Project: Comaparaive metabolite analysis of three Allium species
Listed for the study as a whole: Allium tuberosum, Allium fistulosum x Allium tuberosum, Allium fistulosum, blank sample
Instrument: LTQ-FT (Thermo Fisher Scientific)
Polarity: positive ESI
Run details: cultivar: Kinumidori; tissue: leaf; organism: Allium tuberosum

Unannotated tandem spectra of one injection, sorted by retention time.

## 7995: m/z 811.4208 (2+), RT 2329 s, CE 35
666.0886 [0.23]  680.0900 [0.83]  680.9160 [0.14]  722.7115 [0.23]  736.4092 [1.00]  737.0871 [0.92]  788.0911 [0.30]  789.0211 [0.08]  793.1528 [0.13]  793.9725 [0.07]  801.7859 [0.13]  994.4831 [0.07]  1065.5294 [0.16]  1066.4824 [0.09]  1164.5879 [0.28]  1165.5537 [0.16]  1221.5896 [0.11]  1222.6250 [0.08]

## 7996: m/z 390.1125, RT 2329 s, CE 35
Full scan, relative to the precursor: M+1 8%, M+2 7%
265.2198 [0.27]  266.1500 [0.29]  276.1780 [0.21]  283.3377 [0.33]  307.3594 [0.29]  308.0558 [0.83]  322.3772 [0.25]  349.0988 [0.26]  358.4009 [0.43]  367.2732 [0.46]  367.8788 [0.30]  371.4031 [0.77]  372.2973 [1.00]  373.9160 [0.27]  374.9948 [0.61]  375.9239 [0.82]  380.8921 [0.44]  388.2370 [0.28]

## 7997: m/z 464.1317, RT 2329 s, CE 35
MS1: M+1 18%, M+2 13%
194.1673 [0.17]  195.0257 [0.31]  209.0981 [0.28]  210.9791 [0.17]  281.1165 [0.16]  365.1042 [0.13]  374.1099 [0.14]  404.4840 [0.18]  417.2882 [0.13]  418.2034 [0.14]  423.1276 [0.29]  426.8726 [0.16]  440.7820 [0.25]  445.4149 [0.55]  446.4146 [1.00]  448.1546 [0.21]  449.0102 [0.26]  454.7367 [0.51]

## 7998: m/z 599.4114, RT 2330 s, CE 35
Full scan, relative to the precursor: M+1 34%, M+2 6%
209.1076 [0.07]  221.1517 [0.13]  233.2181 [0.03]  247.2819 [0.03]  281.2638 [0.06]  299.2802 [0.04]  359.3486 [0.03]  364.2919 [0.05]  365.2939 [0.03]  373.1641 [0.04]  377.1913 [0.05]  391.3826 [0.04]  415.3693 [0.05]  441.4561 [0.07]  489.4424 [0.04]  507.4255 [1.00]  563.4904 [0.08]  581.4016 [0.37]

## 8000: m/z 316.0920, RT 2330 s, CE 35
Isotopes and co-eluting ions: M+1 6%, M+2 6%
133.0674 [0.09]  161.1175 [0.11]  176.0377 [0.11]  224.1714 [0.10]  251.0775 [0.10]  260.1219 [0.15]  261.0501 [0.35]  270.0576 [0.15]  271.2259 [0.11]  273.1011 [0.12]  275.1534 [0.10]  279.0505 [0.13]  280.1593 [0.25]  286.0821 [0.16]  287.3549 [0.14]  288.2655 [0.32]  298.2085 [1.00]  308.1858 [0.16]

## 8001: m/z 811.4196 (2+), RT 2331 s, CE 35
666.0819 [0.21]  679.8505 [0.42]  680.5723 [0.46]  722.4091 [0.10]  723.0625 [0.15]  727.7657 [0.07]  736.3420 [1.00]  737.0945 [0.86]  788.0969 [0.27]  788.9489 [0.07]  793.6298 [0.11]  801.7078 [0.10]  1065.4580 [0.14]  1066.5946 [0.06]  1164.5822 [0.28]  1165.6000 [0.17]  1221.5483 [0.12]  1222.6339 [0.06]

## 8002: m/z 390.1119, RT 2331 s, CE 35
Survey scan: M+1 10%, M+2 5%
164.0753 [0.20]  165.1409 [0.33]  224.2092 [0.15]  291.1069 [0.11]  298.0255 [0.21]  308.1033 [1.00]  316.3453 [0.12]  343.7352 [0.24]  344.3851 [0.14]  354.3118 [0.16]  367.1887 [0.51]  367.9255 [0.30]  368.7598 [0.21]  371.2643 [0.28]  372.3113 [0.66]  375.0007 [0.58]  376.1282 [0.34]  380.7421 [0.18]

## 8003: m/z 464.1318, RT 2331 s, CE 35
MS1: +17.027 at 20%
195.1098 [0.43]  208.1077 [0.28]  209.1519 [0.55]  211.0558 [0.17]  364.7993 [0.29]  382.3274 [0.18]  405.3159 [0.20]  417.1035 [0.18]  418.1009 [0.30]  420.7408 [0.17]  428.0880 [0.22]  433.8178 [0.22]  436.4530 [0.20]  437.8496 [0.23]  440.4652 [0.21]  445.4204 [0.30]  446.2981 [1.00]  447.3196 [0.18]

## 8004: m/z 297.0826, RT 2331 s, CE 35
281.0343 [1.00]

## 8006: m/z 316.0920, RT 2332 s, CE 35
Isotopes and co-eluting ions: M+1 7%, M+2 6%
133.0916 [0.07]  133.8880 [0.06]  151.1335 [0.07]  224.1957 [0.22]  260.9940 [0.29]  270.2904 [0.13]  271.3080 [0.06]  273.0300 [0.21]  274.8495 [0.15]  278.8833 [0.12]  284.9236 [0.08]  287.8233 [0.07]  289.0754 [0.07]  290.1254 [0.07]  295.1993 [0.09]  297.3073 [0.20]  298.1924 [1.00]  306.9470 [0.12]

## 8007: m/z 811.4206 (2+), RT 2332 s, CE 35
665.7891 [0.06]  666.5489 [0.09]  680.0881 [0.51]  681.0407 [0.11]  722.3610 [0.08]  723.0524 [0.08]  727.9715 [0.04]  736.5837 [1.00]  737.4030 [0.12]  788.0899 [0.17]  793.2709 [0.09]  801.6860 [0.07]  994.4655 [0.04]  1065.4177 [0.07]  1066.5192 [0.05]  1164.5927 [0.18]  1165.5549 [0.08]  1221.5413 [0.06]

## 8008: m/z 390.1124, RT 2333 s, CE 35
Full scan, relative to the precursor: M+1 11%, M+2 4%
156.1528 [0.10]  165.1537 [0.25]  263.2676 [0.12]  264.9771 [0.10]  307.9311 [0.63]  317.3865 [0.11]  335.0201 [0.15]  343.3871 [0.28]  344.2208 [0.35]  347.3603 [0.20]  349.1847 [0.21]  359.7475 [0.25]  371.2491 [0.45]  372.1502 [1.00]  373.9607 [0.42]  374.9248 [0.57]  375.9829 [0.41]  381.8388 [0.22]

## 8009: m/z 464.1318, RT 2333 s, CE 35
193.0284 [0.15]  194.0294 [0.16]  195.0369 [0.31]  207.1312 [0.23]  209.0971 [0.27]  211.0303 [0.16]  236.1398 [0.13]  287.2390 [0.18]  371.9736 [0.14]  416.6884 [0.40]  418.1124 [0.14]  420.4752 [0.22]  427.7048 [0.20]  428.3862 [0.21]  430.4507 [0.15]  445.2175 [0.40]  446.0853 [1.00]  449.0719 [0.21]

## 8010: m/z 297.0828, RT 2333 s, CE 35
281.0304 [1.00]

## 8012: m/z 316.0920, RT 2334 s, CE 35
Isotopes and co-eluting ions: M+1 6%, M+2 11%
133.1447 [0.05]  151.1279 [0.09]  188.1676 [0.08]  224.0742 [0.12]  250.8684 [0.04]  255.2613 [0.08]  261.0043 [0.27]  264.9966 [0.06]  270.1681 [0.10]  273.1169 [0.13]  274.8218 [0.16]  279.0182 [0.06]  280.2231 [0.06]  284.2360 [0.08]  288.0628 [0.22]  297.2268 [0.18]  298.1121 [1.00]  307.3842 [0.24]

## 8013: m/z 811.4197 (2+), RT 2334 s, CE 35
666.0356 [0.11]  680.0945 [0.50]  681.1130 [0.08]  722.5853 [0.11]  727.8688 [0.05]  736.5687 [1.00]  737.5745 [0.25]  787.9403 [0.10]  788.5820 [0.14]  793.1445 [0.06]  794.0934 [0.04]  801.8028 [0.05]  1065.4828 [0.07]  1164.4763 [0.16]  1165.4749 [0.11]  1166.5728 [0.04]  1221.6661 [0.07]  1222.6357 [0.05]

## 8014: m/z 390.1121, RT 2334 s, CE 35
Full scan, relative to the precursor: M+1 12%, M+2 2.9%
192.9263 [0.12]  224.0721 [0.10]  246.2716 [0.11]  278.2955 [0.08]  282.1651 [0.12]  298.1921 [0.09]  308.0788 [1.00]  321.9711 [0.29]  328.3536 [0.15]  333.0298 [0.19]  334.1960 [0.11]  344.4185 [0.12]  351.8014 [0.15]  367.8004 [0.25]  371.3510 [0.52]  372.2219 [0.97]  374.7908 [0.45]  376.0276 [0.45]

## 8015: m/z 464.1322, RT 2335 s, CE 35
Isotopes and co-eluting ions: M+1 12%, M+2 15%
194.0201 [0.47]  194.9821 [0.81]  207.1788 [0.33]  209.1078 [0.75]  282.0844 [0.20]  327.8696 [0.23]  348.1652 [0.22]  356.1607 [0.26]  366.1434 [0.32]  367.9852 [0.36]  404.7742 [0.21]  417.3035 [0.58]  418.1046 [0.20]  420.2401 [0.49]  440.7796 [0.24]  445.3552 [0.93]  446.2892 [1.00]  448.9983 [0.95]

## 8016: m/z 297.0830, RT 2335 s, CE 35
281.0749 [1.00]

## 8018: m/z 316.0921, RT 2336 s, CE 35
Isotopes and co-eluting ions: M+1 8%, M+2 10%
133.0612 [0.05]  190.2169 [0.04]  207.0651 [0.05]  224.1793 [0.11]  255.2769 [0.06]  259.8694 [0.05]  261.0005 [0.17]  270.2125 [0.17]  275.1336 [0.07]  279.0968 [0.12]  288.2102 [0.11]  294.8297 [0.09]  298.0583 [1.00]  299.0385 [0.06]  302.1966 [0.03]  306.2360 [0.04]  307.2780 [0.08]  308.7435 [0.10]

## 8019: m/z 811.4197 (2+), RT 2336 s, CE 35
666.0417 [0.12]  680.1210 [0.49]  681.0660 [0.08]  722.4044 [0.06]  723.1608 [0.09]  727.9117 [0.06]  736.5965 [1.00]  737.6663 [0.19]  788.1518 [0.20]  789.1300 [0.05]  793.6843 [0.06]  801.7155 [0.08]  1065.6643 [0.07]  1066.5691 [0.04]  1164.5724 [0.15]  1165.5361 [0.10]  1221.5573 [0.07]  1222.6121 [0.05]

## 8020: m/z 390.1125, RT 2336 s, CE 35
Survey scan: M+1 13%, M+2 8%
184.2284 [0.16]  308.0188 [1.00]  322.0897 [0.17]  331.2747 [0.14]  335.1823 [0.10]  343.1610 [0.32]  344.0756 [0.17]  346.0050 [0.32]  354.2263 [0.19]  362.9770 [0.10]  365.1750 [0.12]  368.0791 [0.11]  371.2010 [0.23]  372.2301 [0.97]  375.1777 [0.28]  376.0768 [0.35]  380.8016 [0.54]  387.8223 [0.20]

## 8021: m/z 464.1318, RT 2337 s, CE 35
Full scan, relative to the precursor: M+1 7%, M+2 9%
194.1244 [0.26]  195.1043 [0.66]  209.1079 [0.30]  290.3267 [0.19]  336.3205 [0.31]  350.3452 [0.13]  379.0636 [0.13]  408.2521 [0.27]  418.0612 [0.28]  419.1798 [0.18]  421.1203 [0.22]  427.2501 [0.15]  434.1846 [0.21]  441.0685 [0.14]  445.5289 [1.00]  446.4523 [0.75]  448.0030 [0.24]  449.0233 [0.37]

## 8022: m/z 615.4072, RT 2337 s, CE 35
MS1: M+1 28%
209.1623 [0.03]  221.1774 [0.13]  247.1391 [0.03]  287.3010 [0.05]  363.2336 [0.05]  377.3132 [0.04]  389.2993 [0.06]  417.2039 [0.04]  429.3447 [0.04]  449.2589 [0.04]  457.3433 [0.04]  505.3326 [0.08]  509.3371 [0.07]  523.3091 [1.00]  541.4160 [0.04]  557.4388 [0.08]  579.3510 [0.08]  597.3924 [0.53]

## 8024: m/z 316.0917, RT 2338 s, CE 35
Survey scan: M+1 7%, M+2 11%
134.1773 [0.10]  151.0633 [0.09]  223.7773 [0.19]  242.2501 [0.14]  250.3128 [0.08]  261.0946 [0.39]  270.0735 [0.18]  271.3189 [0.15]  273.0513 [0.18]  277.8865 [0.10]  280.0704 [0.18]  287.3236 [0.08]  288.1848 [0.10]  297.2338 [0.36]  298.1032 [1.00]  300.3189 [0.10]  303.3057 [0.11]  307.0631 [0.26]

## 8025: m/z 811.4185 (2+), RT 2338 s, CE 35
666.1074 [0.14]  680.1073 [0.44]  681.0098 [0.10]  722.6821 [0.15]  728.2225 [0.04]  736.5812 [1.00]  737.5829 [0.16]  788.1699 [0.18]  789.0388 [0.05]  793.4273 [0.08]  794.0873 [0.05]  801.8218 [0.05]  1065.4922 [0.07]  1066.5732 [0.04]  1164.5491 [0.17]  1165.5933 [0.09]  1221.6033 [0.06]  1222.5898 [0.05]

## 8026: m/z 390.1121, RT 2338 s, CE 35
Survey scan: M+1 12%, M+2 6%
149.1087 [0.17]  222.9878 [0.09]  223.8036 [0.18]  282.0780 [0.29]  297.1064 [0.49]  298.1037 [1.00]  299.7253 [0.05]  308.0554 [0.38]  322.0260 [0.09]  329.0290 [0.05]  341.2982 [0.21]  343.8723 [0.07]  344.9396 [0.09]  354.0988 [0.05]  358.4228 [0.09]  371.8796 [0.67]  375.8598 [0.09]  377.7190 [0.05]

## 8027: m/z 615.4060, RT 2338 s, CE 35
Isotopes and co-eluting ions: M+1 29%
209.1771 [0.03]  211.2485 [0.03]  221.1155 [0.14]  247.2523 [0.03]  287.1992 [0.06]  289.2175 [0.03]  363.2439 [0.04]  389.3218 [0.06]  411.3586 [0.05]  417.3725 [0.05]  429.3693 [0.03]  505.3240 [0.12]  509.2776 [0.07]  523.4271 [1.00]  541.4551 [0.04]  557.4348 [0.10]  579.3376 [0.09]  597.3524 [0.52]

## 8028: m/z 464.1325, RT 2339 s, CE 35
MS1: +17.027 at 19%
194.2384 [0.21]  195.0311 [0.42]  209.0090 [0.57]  265.0375 [0.21]  300.3245 [0.36]  330.2206 [0.21]  335.3053 [0.22]  348.1302 [0.26]  362.9926 [0.30]  417.8039 [1.00]  420.0794 [0.38]  423.3503 [0.25]  434.4515 [0.21]  435.3995 [0.23]  440.6698 [0.21]  445.4542 [0.93]  446.3122 [0.90]  447.9857 [0.29]

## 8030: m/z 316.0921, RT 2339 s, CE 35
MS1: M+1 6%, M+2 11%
133.0005 [0.07]  134.1456 [0.07]  135.1524 [0.06]  214.0663 [0.06]  224.2177 [0.06]  242.0600 [0.06]  255.1010 [0.16]  261.0548 [0.26]  270.2603 [0.15]  277.0909 [0.06]  279.2039 [0.07]  284.2492 [0.10]  288.1842 [0.24]  294.2397 [0.06]  297.0806 [0.31]  298.2068 [1.00]  301.0970 [0.06]  306.8836 [0.28]
